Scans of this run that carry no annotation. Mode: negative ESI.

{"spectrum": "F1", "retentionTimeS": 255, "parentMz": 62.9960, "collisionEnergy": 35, "msms": {"62.9961": 999}}

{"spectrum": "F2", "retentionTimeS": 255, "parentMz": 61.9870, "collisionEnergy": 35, "msms": {"60.9919": 6, "61.9872": 999, "61.9952": 425}}

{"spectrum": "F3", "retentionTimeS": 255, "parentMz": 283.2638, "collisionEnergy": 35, "msms": {"283.2641": 999}}

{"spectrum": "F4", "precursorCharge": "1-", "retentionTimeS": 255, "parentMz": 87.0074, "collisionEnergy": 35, "msms": {"58.8340": 80, "60.8650": 80, "74.8133": 88, "78.8543": 85, "87.0075": 999}}

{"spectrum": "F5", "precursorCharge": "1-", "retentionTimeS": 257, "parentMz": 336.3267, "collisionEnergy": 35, "msms": {"58.0285": 39, "138.8687": 16, "143.0476": 19, "153.1510": 15, "224.2820": 26, "299.8774": 16, "318.8859": 20, "336.3272": 999}}

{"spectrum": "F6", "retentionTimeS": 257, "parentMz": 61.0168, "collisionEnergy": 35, "msms": {"60.9919": 999}}

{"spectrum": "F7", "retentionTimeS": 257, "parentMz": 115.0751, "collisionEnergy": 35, "msms": {"59.0126": 85, "69.0333": 36, "71.0126": 76, "71.0490": 999, "73.0395": 44, "97.0282": 146, "97.9302": 108, "115.0752": 701}}

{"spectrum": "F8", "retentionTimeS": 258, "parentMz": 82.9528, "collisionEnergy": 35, "msms": {"66.9580": 53, "82.9529": 999}}

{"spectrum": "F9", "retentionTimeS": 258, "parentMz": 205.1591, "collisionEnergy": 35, "msms": {"56.9945": 47, "59.9840": 11, "166.0534": 37, "189.1277": 6, "205.1591": 999}}

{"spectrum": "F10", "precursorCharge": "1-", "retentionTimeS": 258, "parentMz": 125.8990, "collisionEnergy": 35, "msms": {"52.0440": 22, "79.0230": 25, "125.8987": 999}}

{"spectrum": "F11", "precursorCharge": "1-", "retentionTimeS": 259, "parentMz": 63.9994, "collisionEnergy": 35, "msms": {"50.8952": 22, "55.2349": 22, "60.2052": 26, "63.9994": 999}}

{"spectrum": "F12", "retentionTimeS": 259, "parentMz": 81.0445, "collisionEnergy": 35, "msms": {"64.0181": 56, "65.0133": 215, "81.0446": 999}}

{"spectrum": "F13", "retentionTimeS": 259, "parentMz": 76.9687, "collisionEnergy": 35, "msms": {"59.9660": 30, "59.9840": 29, "76.9688": 999}}

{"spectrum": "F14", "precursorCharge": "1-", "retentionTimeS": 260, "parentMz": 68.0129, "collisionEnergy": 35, "msms": {"50.0024": 389, "51.9204": 17, "59.6396": 17, "60.7314": 17, "65.9972": 23, "68.0130": 999}}

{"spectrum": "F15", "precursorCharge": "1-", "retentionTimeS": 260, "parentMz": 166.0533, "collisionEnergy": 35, "msms": {"79.9561": 462, "80.9639": 36, "166.0534": 999}}

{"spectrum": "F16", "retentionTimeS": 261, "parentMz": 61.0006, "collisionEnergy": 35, "msms": {"60.9919": 999}}

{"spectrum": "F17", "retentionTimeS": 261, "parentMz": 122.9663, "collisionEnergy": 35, "msms": {"56.9946": 623, "58.0286": 144, "59.9841": 212, "63.9192": 147, "79.0287": 109, "81.0445": 999, "82.0287": 377, "82.9529": 187, "86.9438": 108, "95.0602": 151}}

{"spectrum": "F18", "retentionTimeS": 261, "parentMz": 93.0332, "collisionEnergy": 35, "msms": {"65.0133": 21, "65.0384": 14, "65.9972": 14, "73.0102": 25, "74.9895": 13, "82.9788": 6, "93.0333": 999}}

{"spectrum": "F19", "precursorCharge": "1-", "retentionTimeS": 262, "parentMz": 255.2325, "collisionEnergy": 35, "msms": {"255.2329": 999}}

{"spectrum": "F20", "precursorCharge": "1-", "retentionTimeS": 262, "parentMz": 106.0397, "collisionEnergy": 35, "msms": {"59.9953": 11, "64.0180": 109, "65.0133": 133, "79.0288": 7, "106.0398": 999}}

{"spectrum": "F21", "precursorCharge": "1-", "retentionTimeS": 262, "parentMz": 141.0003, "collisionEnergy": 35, "msms": {"50.0087": 49, "63.9612": 294, "73.0317": 50, "74.9925": 999, "78.9411": 64, "96.9753": 60, "141.0006": 373}}

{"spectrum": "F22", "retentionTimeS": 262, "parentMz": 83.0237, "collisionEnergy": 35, "msms": {"66.9580": 724, "83.0238": 999}}

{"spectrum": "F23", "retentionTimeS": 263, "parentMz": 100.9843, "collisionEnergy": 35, "msms": {"56.9945": 999, "57.9714": 81, "58.0286": 104, "60.9919": 529, "80.9981": 91, "84.9502": 111}}

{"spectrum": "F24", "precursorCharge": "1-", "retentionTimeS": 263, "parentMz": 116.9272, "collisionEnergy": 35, "msms": {"99.9245": 186, "116.9273": 999}}

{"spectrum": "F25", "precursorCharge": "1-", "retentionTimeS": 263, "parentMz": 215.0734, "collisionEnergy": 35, "msms": {"64.9690": 9, "65.9570": 106, "66.9648": 195, "85.0282": 18, "92.0493": 23, "93.0526": 37, "138.0383": 26, "139.0418": 15, "142.9962": 19, "143.9998": 47, "144.0077": 36, "147.0998": 67, "149.1154": 115, "158.0072": 19, "159.0108": 22, "171.0190": 9, "215.0735": 999}}

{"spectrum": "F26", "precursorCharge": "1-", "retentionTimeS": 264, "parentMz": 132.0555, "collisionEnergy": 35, "msms": {"60.0642": 49, "65.0133": 135, "67.0290": 590, "77.0132": 122, "79.0947": 47, "81.0444": 160, "91.0289": 929, "93.0002": 94, "105.0446": 273, "114.1217": 52, "132.0557": 999}}

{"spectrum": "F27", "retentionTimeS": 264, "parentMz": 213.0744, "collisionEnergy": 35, "msms": {"63.9612": 102, "64.9690": 204, "65.9685": 12, "66.9647": 7, "92.0493": 29, "93.0527": 31, "136.0428": 27, "137.0462": 17, "141.0005": 34, "142.0042": 47, "146.0966": 10, "147.0998": 70, "148.1123": 11, "149.1155": 120, "156.0115": 16, "157.0151": 23, "213.0780": 999}}

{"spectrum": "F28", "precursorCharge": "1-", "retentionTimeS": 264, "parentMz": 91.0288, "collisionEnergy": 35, "msms": {"50.0024": 244, "59.0126": 56, "59.9660": 44, "64.0181": 77, "65.0133": 32, "74.9895": 597, "75.9609": 93, "87.1124": 32, "87.1157": 29, "91.0289": 999}}

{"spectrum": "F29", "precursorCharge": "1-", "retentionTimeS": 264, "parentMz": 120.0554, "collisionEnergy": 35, "msms": {"61.9872": 49, "65.9973": 36, "69.9411": 30, "79.0290": 37, "81.0850": 34, "110.8864": 35, "120.0555": 999}}

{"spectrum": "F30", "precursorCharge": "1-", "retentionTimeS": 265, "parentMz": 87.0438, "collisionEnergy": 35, "msms": {"50.9543": 19, "87.0439": 999}}

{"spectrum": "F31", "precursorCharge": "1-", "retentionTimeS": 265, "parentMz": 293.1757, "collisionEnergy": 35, "msms": {"71.0126": 72, "79.9561": 34, "192.1146": 49, "220.1463": 444, "221.1541": 999, "222.8496": 33, "236.1049": 806, "293.1773": 272}}

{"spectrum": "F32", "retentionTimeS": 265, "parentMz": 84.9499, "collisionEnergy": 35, "msms": {"68.9550": 48, "84.9499": 999}}

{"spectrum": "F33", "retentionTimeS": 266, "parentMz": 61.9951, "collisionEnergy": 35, "msms": {"60.9919": 6, "61.9871": 999, "61.9952": 440}}

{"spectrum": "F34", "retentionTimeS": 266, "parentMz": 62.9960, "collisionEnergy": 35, "msms": {"62.9961": 999}}

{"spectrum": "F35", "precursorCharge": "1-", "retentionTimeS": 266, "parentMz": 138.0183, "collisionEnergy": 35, "msms": {"58.9678": 45, "79.9560": 70, "94.0477": 66, "94.9795": 124, "108.0203": 322, "115.9191": 49, "130.8454": 48, "138.0185": 999}}

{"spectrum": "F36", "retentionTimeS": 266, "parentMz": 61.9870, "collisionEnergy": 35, "msms": {"60.9918": 6, "61.9871": 999, "61.9952": 445}}

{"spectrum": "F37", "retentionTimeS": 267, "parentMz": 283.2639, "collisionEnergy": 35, "msms": {"283.2640": 999}}

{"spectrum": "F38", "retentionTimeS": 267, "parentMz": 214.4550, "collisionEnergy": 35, "msms": {"63.9613": 63, "64.9690": 133, "65.9570": 491, "66.9648": 999, "92.0493": 295, "93.0332": 30, "136.0226": 34, "138.0385": 221, "142.0037": 31, "142.9963": 411, "143.9997": 34, "146.0965": 326, "147.0997": 34, "148.1122": 590, "149.1153": 63, "150.1187": 57, "158.0074": 189}}

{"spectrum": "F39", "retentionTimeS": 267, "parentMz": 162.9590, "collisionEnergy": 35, "msms": {"56.9945": 999, "121.0508": 67, "122.9664": 463, "140.9770": 267, "162.9594": 84}}

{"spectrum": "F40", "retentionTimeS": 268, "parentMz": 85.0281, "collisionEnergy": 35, "msms": {"68.9550": 999, "85.0282": 627}}

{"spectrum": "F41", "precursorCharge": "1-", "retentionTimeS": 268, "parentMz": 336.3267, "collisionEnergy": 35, "msms": {"58.0286": 47, "58.9396": 15, "73.0927": 16, "89.0207": 15, "131.8540": 20, "148.0315": 17, "174.9968": 18, "184.0044": 17, "224.2770": 26, "253.1382": 16, "320.9270": 18, "321.8531": 16, "336.3271": 999}}

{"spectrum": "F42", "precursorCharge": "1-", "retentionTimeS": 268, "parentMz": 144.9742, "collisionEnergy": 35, "msms": {"65.0132": 141, "65.8936": 132, "69.0908": 132, "85.0999": 137, "90.9601": 182, "99.0802": 163, "111.8615": 139, "118.0399": 999, "118.1519": 163}}

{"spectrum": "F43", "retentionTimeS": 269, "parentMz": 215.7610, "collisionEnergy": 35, "msms": {"63.9206": 102, "66.9648": 252, "67.9612": 117, "68.9640": 208, "68.9691": 162, "127.0160": 137, "144.0081": 999, "146.0961": 151, "148.1123": 183, "150.1189": 123, "162.8970": 109}}

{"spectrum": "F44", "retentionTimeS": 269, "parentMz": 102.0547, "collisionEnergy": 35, "msms": {"50.0366": 40, "61.9871": 250, "73.0282": 662, "92.0620": 45, "102.0548": 999}}

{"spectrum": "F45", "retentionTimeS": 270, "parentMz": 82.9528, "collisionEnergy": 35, "msms": {"66.9580": 54, "82.9529": 999}}

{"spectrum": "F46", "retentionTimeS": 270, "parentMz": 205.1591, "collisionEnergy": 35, "msms": {"56.9945": 53, "59.9840": 11, "166.0534": 36, "189.1277": 8, "205.1591": 999}}

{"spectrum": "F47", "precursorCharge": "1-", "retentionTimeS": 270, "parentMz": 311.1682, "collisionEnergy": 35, "msms": {"54.0056": 9, "56.9945": 30, "69.9509": 9, "82.9529": 18, "109.0489": 10, "112.9200": 9, "138.8786": 8, "166.0533": 38, "183.0113": 195, "184.0189": 31, "188.9386": 163, "194.1279": 11, "204.0068": 9, "204.9124": 83, "206.9492": 46, "220.1517": 31, "222.9226": 12, "267.8985": 9, "311.1685": 999}}

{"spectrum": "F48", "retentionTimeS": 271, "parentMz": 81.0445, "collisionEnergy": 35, "msms": {"64.0180": 51, "65.0133": 184, "81.0445": 999}}

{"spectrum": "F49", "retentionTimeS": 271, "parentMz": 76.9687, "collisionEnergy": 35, "msms": {"59.9660": 30, "59.9841": 16, "76.9688": 999}}

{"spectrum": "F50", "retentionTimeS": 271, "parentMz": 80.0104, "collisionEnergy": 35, "msms": {"50.6943": 849, "55.6799": 986, "59.3245": 881, "61.9693": 999, "72.3435": 881, "72.4718": 995, "74.5456": 779, "75.0386": 836}}

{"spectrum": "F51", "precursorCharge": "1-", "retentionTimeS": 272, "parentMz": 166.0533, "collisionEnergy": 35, "msms": {"79.9561": 460, "80.9639": 35, "166.0534": 999}}

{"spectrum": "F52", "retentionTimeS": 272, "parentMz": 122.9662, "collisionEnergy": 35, "msms": {"56.9946": 650, "58.0287": 178, "59.9841": 194, "60.9919": 203, "64.9592": 122, "81.0445": 999, "82.0285": 219, "83.0291": 131}}

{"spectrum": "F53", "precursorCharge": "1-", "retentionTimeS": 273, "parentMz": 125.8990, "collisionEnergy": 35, "msms": {"51.5973": 26, "62.3417": 26, "66.3544": 28, "66.3936": 35, "66.6242": 30, "69.5904": 27, "100.3394": 33, "125.8988": 999}}

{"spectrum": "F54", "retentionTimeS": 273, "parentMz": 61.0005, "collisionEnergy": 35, "msms": {"60.9919": 999}}

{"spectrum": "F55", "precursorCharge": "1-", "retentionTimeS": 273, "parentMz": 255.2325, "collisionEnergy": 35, "msms": {"255.2327": 999}}

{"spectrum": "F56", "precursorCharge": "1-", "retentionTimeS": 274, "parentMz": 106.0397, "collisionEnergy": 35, "msms": {"59.9952": 27, "64.0180": 102, "65.0132": 152, "79.0290": 7, "106.0398": 999}}

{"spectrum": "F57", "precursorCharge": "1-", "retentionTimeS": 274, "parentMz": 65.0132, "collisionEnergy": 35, "msms": {"58.7599": 11, "65.0133": 999}}

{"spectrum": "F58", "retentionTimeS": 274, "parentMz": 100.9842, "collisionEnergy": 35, "msms": {"56.0657": 83, "56.9945": 999, "60.9918": 516, "62.0822": 80, "84.9500": 129, "87.8858": 83}}

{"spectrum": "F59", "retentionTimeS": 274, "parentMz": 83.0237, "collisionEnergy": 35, "msms": {"66.9580": 513, "83.0238": 999}}

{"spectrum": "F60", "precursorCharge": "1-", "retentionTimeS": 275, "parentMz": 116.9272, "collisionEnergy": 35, "msms": {"73.0282": 8, "99.9245": 199, "116.9273": 999}}

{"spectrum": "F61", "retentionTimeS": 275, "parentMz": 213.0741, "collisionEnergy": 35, "msms": {"63.9612": 101, "64.9690": 205, "65.9684": 16, "66.9648": 8, "92.0493": 30, "93.0527": 34, "136.0427": 28, "137.0464": 16, "141.0005": 33, "142.0040": 49, "146.0966": 9, "147.0998": 73, "148.1122": 15, "149.1155": 130, "156.0116": 16, "157.0153": 25, "213.0779": 999}}

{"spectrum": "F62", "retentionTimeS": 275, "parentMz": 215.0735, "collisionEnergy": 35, "msms": {"63.9612": 8, "64.9690": 9, "65.9570": 109, "66.9648": 212, "85.0282": 8, "92.0493": 22, "93.0526": 36, "138.0384": 20, "139.0420": 12, "142.9962": 37, "143.9998": 57, "144.0079": 33, "147.0997": 81, "149.1155": 127, "158.0074": 25, "159.0104": 24, "172.0035": 9, "215.0735": 999}}

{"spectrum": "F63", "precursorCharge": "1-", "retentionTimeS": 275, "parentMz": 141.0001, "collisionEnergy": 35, "msms": {"63.9612": 272, "74.9926": 999, "91.9769": 51, "115.0842": 51, "141.0005": 345}}

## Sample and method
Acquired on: Q Exactive
Study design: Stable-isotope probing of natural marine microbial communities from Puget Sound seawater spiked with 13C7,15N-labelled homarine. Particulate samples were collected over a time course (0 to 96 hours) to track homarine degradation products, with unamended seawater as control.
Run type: pooled QC
Method: HILIC negative mode DDA
Run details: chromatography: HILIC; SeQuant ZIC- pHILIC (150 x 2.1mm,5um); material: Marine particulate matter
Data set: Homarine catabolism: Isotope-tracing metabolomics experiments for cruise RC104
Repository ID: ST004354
